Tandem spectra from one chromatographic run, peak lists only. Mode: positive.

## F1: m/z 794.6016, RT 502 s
146.9792|13%, 184.0717|100%, 186.0742|12%, 195.0005|19%, 267.2635|12%, 353.2824|15%, 527.3318|14%, 603.5313|11%, 605.5466|50%, 606.5523|20%, 607.5563|17%, 651.5233|14%, 652.5414|16%, 655.5522|11%

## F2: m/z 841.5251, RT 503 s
184.0714|100%, 577.5123|18%, 578.5192|13%, 579.5355|13%, 599.5049|7%, 600.5006|10%, 703.6577|10%, 723.6115|8%, 780.5444|8%, 782.5728|16%, 783.5720|28%, 784.5786|10%, 838.6089|9%, 839.6731|13%

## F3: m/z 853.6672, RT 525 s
124.9975|18%, 184.0705|100%, 185.0728|20%, 186.0748|17%, 283.0195|21%, 305.9817|22%, 575.4983|24%, 576.5154|18%, 577.5162|30%, 734.5622|24%, 782.5595|21%, 793.6078|22%, 794.5844|19%, 851.6714|20%

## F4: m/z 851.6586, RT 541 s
87.0931|21%, 138.0592|11%, 146.9800|30%, 184.0726|100%, 206.0452|12%, 290.7942|10%, 302.9975|12%, 577.5222|21%, 628.5126|11%, 723.4884|15%, 744.9433|10%, 782.5626|21%, 783.5771|13%, 795.5895|11%

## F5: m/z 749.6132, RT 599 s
184.0720|100%, 185.0763|9%, 361.2751|15%, 389.3096|5%, 390.2748|6%, 392.2871|10%, 604.5333|20%, 605.5481|43%, 606.5536|27%, 607.5547|11%, 611.5393|7%, 746.6017|21%, 747.6035|32%, 749.6082|16%

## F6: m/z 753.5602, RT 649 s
95.0834|11%, 120.9615|14%, 146.9790|23%, 164.0053|10%, 184.0709|100%, 241.2211|10%, 313.2704|14%, 361.2727|25%, 439.3804|13%, 551.5052|19%, 611.5361|11%, 697.4741|15%, 709.5079|11%, 711.3846|11%

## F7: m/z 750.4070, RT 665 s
97.0995|5%, 184.0726|22%, 185.0704|7%, 223.1354|5%, 361.2669|10%, 605.5406|9%, 607.5704|6%, 613.5558|6%, 707.4689|5%, 709.3799|100%, 710.3837|34%, 711.3808|48%, 712.3826|18%, 747.4908|5%

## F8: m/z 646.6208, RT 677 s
117.0818|14%, 123.1159|15%, 162.9931|13%, 176.0535|14%, 235.2354|14%, 252.2746|14%, 262.2523|31%, 264.2688|100%, 280.2686|21%, 282.2743|27%, 403.2264|13%, 495.5284|15%, 587.5372|16%, 646.6257|22%

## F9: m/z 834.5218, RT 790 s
110.1100|6%, 146.9807|19%, 184.0719|100%, 207.9994|9%, 283.0212|10%, 551.5121|7%, 555.7029|7%, 649.5168|11%, 747.4846|17%, 748.4944|10%, 773.5114|13%, 780.5809|7%, 832.5847|11%, 834.5265|13%

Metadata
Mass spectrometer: maXis
Preparation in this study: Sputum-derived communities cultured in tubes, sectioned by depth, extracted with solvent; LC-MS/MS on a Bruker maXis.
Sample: run type: standard
Study: 3D WinCF Tubes
Keywords: cystic fibrosis
Accession: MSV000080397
